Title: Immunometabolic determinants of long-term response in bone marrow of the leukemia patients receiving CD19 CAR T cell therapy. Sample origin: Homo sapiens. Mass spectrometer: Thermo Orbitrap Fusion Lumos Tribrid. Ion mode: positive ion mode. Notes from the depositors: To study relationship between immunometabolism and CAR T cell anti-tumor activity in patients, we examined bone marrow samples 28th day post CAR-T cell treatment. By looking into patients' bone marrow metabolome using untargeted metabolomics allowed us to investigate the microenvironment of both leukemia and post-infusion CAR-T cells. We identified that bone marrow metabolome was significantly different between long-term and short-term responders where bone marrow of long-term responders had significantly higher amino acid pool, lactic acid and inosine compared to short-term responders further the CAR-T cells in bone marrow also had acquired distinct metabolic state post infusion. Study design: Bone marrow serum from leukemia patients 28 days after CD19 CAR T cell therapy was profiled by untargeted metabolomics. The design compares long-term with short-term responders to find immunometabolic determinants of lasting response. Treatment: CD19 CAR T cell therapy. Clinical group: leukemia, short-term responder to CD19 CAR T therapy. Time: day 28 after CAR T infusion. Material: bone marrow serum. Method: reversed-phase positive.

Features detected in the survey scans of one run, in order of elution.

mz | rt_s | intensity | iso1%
1146.3263 | 765 | 7.6e5 | -
269.1379 | 765 | 7.5e5 | -
155.1066 | 765 | 7.2e5 | -
193.1223 | 765 | 7.0e5 | -
139.0753 | 766 | 1.5e6 | -
339.1785 | 766 | 9.3e5 | -
1369.3819 | 766 | 8.9e5 | -
385.1837 | 766 | 8.2e5 | -
441.2097 | 766 | 7.9e5 | -
309.1312 | 766 | 1.3e6 | -
316.1756 | 766 | 1.0e6 | -
423.1993 | 766 | 7.7e5 | -
511.2514 | 766 | 6.5e5 | -
497.2726 | 767 | 9.6e5 | -
125.0709 | 767 | 6.8e5 | -
982.2769 | 768 | 8.6e5 | -
724.5280 | 768 | 7.1e5 | -
1075.3055 | 768 | 6.9e5 | -
325.1628 | 769 | 1.1e6 | -
147.0804 | 769 | 7.0e5 | -
353.1943 | 769 | 6.8e5 | -
295.1524 | 770 | 7.3e5 | -
759.2227 | 770 | 8.3e5 | -
329.1576 | 770 | 6.6e5 | -
741.5256 | 770 | 6.4e5 | -
337.1625 | 771 | 1.3e6 | -
395.2047 | 771 | 1.2e6 | -
981.2786 | 771 | 9.9e5 | -
279.1204 | 771 | 7.7e5 | -
385.2206 | 771 | 6.3e5 | -
311.1470 | 771 | 1.2e6 | -
750.5429 | 771 | 7.2e5 | -
769.5575 | 771 | 7.1e5 | -
351.1781 | 772 | 1.0e6 | -
123.0804 | 773 | 5.3e6 | -
758.2220 | 773 | 1.3e6 | -
740.5223 | 773 | 1.3e6 | -
455.2254 | 773 | 9.9e5 | -
341.1574 | 773 | 9.7e5 | -
469.2409 | 773 | 9.7e5 | -
